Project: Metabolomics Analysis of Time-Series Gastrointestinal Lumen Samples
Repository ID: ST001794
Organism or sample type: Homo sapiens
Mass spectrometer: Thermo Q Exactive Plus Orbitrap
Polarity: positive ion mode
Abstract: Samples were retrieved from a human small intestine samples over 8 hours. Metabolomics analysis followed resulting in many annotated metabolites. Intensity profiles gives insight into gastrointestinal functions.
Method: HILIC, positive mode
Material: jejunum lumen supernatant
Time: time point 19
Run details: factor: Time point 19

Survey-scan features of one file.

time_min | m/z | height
11.15 | 214.1496 | 6.3e5
11.16 | 142.0042 | 2.0e5
11.16 | 77.0375 | 1.8e5
11.18 | 125.9866 | 1.9e6
11.19 | 214.9573 | 1.4e5
11.19 | 102.1280 | 2.0e6
11.19 | 88.1123 | 6.6e5
11.19 | 213.2285 | 1.7e5
11.20 | 77.0387 | 2.0e6
11.21 | 118.0654 | 1.7e6
11.21 | 141.9590 | 1.6e6
11.21 | 88.1123 | 6.9e5
11.21 | 96.0810 | 2.8e5
11.22 | 214.0644 | 1.3e5
11.22 | 111.0920 | 1.3e6
11.22 | 91.0950 | 2.4e5
11.22 | 214.1127 | 1.8e5
11.23 | 139.1234 | 1.0e6
11.23 | 78.0422 | 1.6e5
11.24 | 214.0325 | 7.7e5
11.25 | 125.9866 | 1.7e6
11.25 | 89.0793 | 1.7e5
11.25 | 118.0654 | 1.5e6
11.26 | 213.2286 | 1.6e5
11.27 | 142.0042 | 2.1e5
11.29 | 214.0670 | 2.4e5
11.29 | 78.0421 | 1.7e5
11.30 | 60.0448 | 8.1e5
11.32 | 77.0387 | 2.0e6
11.32 | 214.0711 | 3.7e5
11.32 | 163.1333 | 1.0e6
11.33 | 118.0654 | 1.6e6
11.33 | 125.9868 | 1.4e6
11.34 | 214.1127 | 2.3e5
11.35 | 91.0950 | 2.3e5
11.35 | 214.1163 | 1.8e5
11.36 | 77.0387 | 2.0e6
11.36 | 88.1123 | 6.7e5
11.36 | 214.1442 | 4.2e5
11.36 | 105.0450 | 2.5e5
11.36 | 214.1474 | 7.8e5
11.36 | 70.0654 | 1.8e5
11.39 | 122.0968 | 6.7e5
11.39 | 214.1510 | 4.9e5
11.39 | 74.0847 | 2.0e5
11.40 | 60.0448 | 7.7e5
11.41 | 75.1001 | 8.8e5
11.44 | 214.1161 | 1.4e5
11.45 | 84.9599 | 1.8e6
11.45 | 102.1280 | 2.0e6
11.45 | 111.0920 | 1.3e6
11.45 | 139.1234 | 9.2e5
11.45 | 88.1123 | 7.2e5
11.46 | 141.9590 | 1.9e6
11.46 | 84.9599 | 1.8e6
11.46 | 118.0654 | 1.6e6
11.46 | 214.0678 | 1.9e5
11.47 | 214.0340 | 7.3e5
11.48 | 77.0387 | 1.9e6
11.48 | 158.9618 | 4.5e5
11.49 | 95.0494 | 8.2e5
11.49 | 60.0447 | 8.1e5
11.50 | 141.9590 | 1.9e6
11.50 | 125.9866 | 1.3e6
11.50 | 74.1086 | 1.9e5
11.51 | 214.0303 | 5.6e5
11.51 | 78.0421 | 2.3e5
11.51 | 214.1198 | 1.3e5
11.53 | 60.0448 | 8.8e5
11.53 | 118.0654 | 1.7e6
11.56 | 77.0387 | 1.9e6
11.58 | 84.9599 | 1.6e6
11.58 | 88.1123 | 7.5e5
11.58 | 61.0400 | 5.9e5
11.58 | 101.0793 | 4.8e5
11.59 | 102.1280 | 1.9e6
11.60 | 214.0329 | 7.7e5
11.60 | 214.0806 | 1.3e6
11.61 | 100.0774 | 1.4e5
11.62 | 111.0920 | 1.2e6
11.62 | 141.1391 | 4.1e5
11.64 | 139.1234 | 9.0e5
11.64 | 214.1514 | 3.5e5
11.64 | 214.1127 | 2.2e5
11.64 | 214.0645 | 1.4e5
11.65 | 159.9696 | 6.3e5
11.66 | 102.1280 | 1.9e6
11.66 | 95.0494 | 8.6e5
11.67 | 78.0422 | 1.9e5
11.68 | 214.1446 | 5.9e5
11.68 | 113.9640 | 5.1e5
11.68 | 91.0950 | 2.7e5
11.69 | 214.0362 | 4.2e5
11.69 | 77.0387 | 2.0e6
11.69 | 88.1123 | 6.4e5
11.69 | 213.2279 | 1.3e5
11.70 | 182.9857 | 1.4e6
11.70 | 79.0214 | 3.4e5
11.71 | 118.0654 | 1.7e6
11.71 | 214.1509 | 4.2e5
11.73 | 102.1280 | 2.0e6
11.75 | 84.9599 | 1.4e6
11.75 | 214.0618 | 1.4e5
11.77 | 141.9590 | 2.0e6
11.77 | 158.0034 | 1.9e5
11.78 | 139.1234 | 9.6e5
11.78 | 303.8847 | 1.5e5
11.78 | 77.0387 | 2.0e6
11.78 | 97.9690 | 3.5e5
11.80 | 95.0494 | 8.3e5
11.80 | 139.9637 | 1.7e5
11.80 | 118.0654 | 2.0e6
11.81 | 259.1483 | 1.9e6
11.81 | 111.0920 | 1.2e6
11.83 | 214.0677 | 2.0e5
11.87 | 77.0387 | 2.0e6
11.87 | 84.9599 | 1.2e6
11.87 | 122.0968 | 7.0e5
11.87 | 88.1123 | 6.8e5
11.87 | 260.1521 | 2.9e5
11.89 | 102.1280 | 2.1e6
11.89 | 95.0494 | 7.2e5
11.89 | 105.0450 | 2.5e5
11.89 | 142.0042 | 2.2e5
11.90 | 118.0654 | 1.9e6
11.90 | 139.1234 | 9.6e5
11.91 | 74.0938 | 1.4e5
11.91 | 103.9559 | 1.3e5
11.92 | 60.0448 | 7.8e5
11.93 | 77.0386 | 1.7e6
11.94 | 213.2285 | 1.4e5
11.94 | 95.0494 | 7.6e5
11.95 | 111.0920 | 1.2e6
11.96 | 214.0365 | 4.0e5
11.96 | 224.2013 | 1.4e5
11.97 | 118.0654 | 1.8e6
11.97 | 122.0968 | 7.4e5
11.97 | 157.1341 | 2.5e5
11.98 | 60.0447 | 9.5e5
11.98 | 214.1127 | 2.6e5
11.98 | 214.0641 | 1.7e5
11.99 | 84.9599 | 9.6e5
11.99 | 121.9665 | 1.5e5
12.00 | 118.0654 | 1.9e6
12.02 | 274.2749 | 1.3e5
12.02 | 226.1811 | 1.9e5
12.02 | 432.3888 | 1.4e5
12.03 | 77.0387 | 2.0e6
12.03 | 111.0920 | 1.2e6
12.05 | 139.1234 | 1.0e6
12.05 | 215.1053 | 1.3e5
12.06 | 163.1333 | 1.0e6
12.06 | 95.0494 | 7.8e5
12.06 | 60.0448 | 8.5e5
12.06 | 213.2281 | 1.6e5
12.06 | 214.9576 | 1.5e5
12.07 | 111.0920 | 1.4e6
12.07 | 88.1123 | 7.1e5
12.07 | 73.0843 | 3.5e5
12.07 | 214.0709 | 2.2e5
12.07 | 103.1314 | 1.9e5
12.07 | 384.4042 | 1.3e5
12.08 | 214.1490 | 7.2e5
12.09 | 214.1163 | 1.4e5
12.10 | 111.0920 | 1.4e6
12.10 | 139.1234 | 1.1e6
12.10 | 125.9866 | 7.4e5
12.12 | 123.0808 | 1.7e5
12.13 | 116.1073 | 6.8e5
12.13 | 214.1449 | 6.2e5
12.14 | 111.0920 | 1.4e6
12.14 | 60.0448 | 8.7e5
12.14 | 214.0712 | 3.1e5
12.14 | 214.1127 | 1.9e5
12.15 | 77.0387 | 1.9e6
12.15 | 383.4006 | 5.4e5
12.16 | 96.0810 | 2.9e5
12.16 | 122.0968 | 8.3e5
12.16 | 214.0333 | 7.5e5
12.17 | 97.9690 | 2.7e5
12.18 | 214.0366 | 3.8e5
12.18 | 214.0664 | 1.8e5
12.19 | 338.3428 | 6.9e5
12.20 | 118.0865 | 2.1e6
12.21 | 122.0967 | 7.7e5
12.21 | 273.2544 | 1.5e5
12.21 | 77.0387 | 1.7e6
12.21 | 139.1234 | 1.1e6
12.22 | 111.0920 | 1.4e6
12.22 | 60.0447 | 7.3e5
12.22 | 88.1123 | 7.0e5
12.22 | 142.0042 | 2.1e5
12.22 | 339.3461 | 1.8e5
12.22 | 384.4040 | 1.6e5
12.23 | 214.0306 | 5.9e5
12.24 | 77.0387 | 1.9e6
12.25 | 214.0366 | 3.5e5
12.25 | 220.9351 | 1.5e5
12.26 | 111.0920 | 1.5e6
12.26 | 88.1123 | 6.6e5
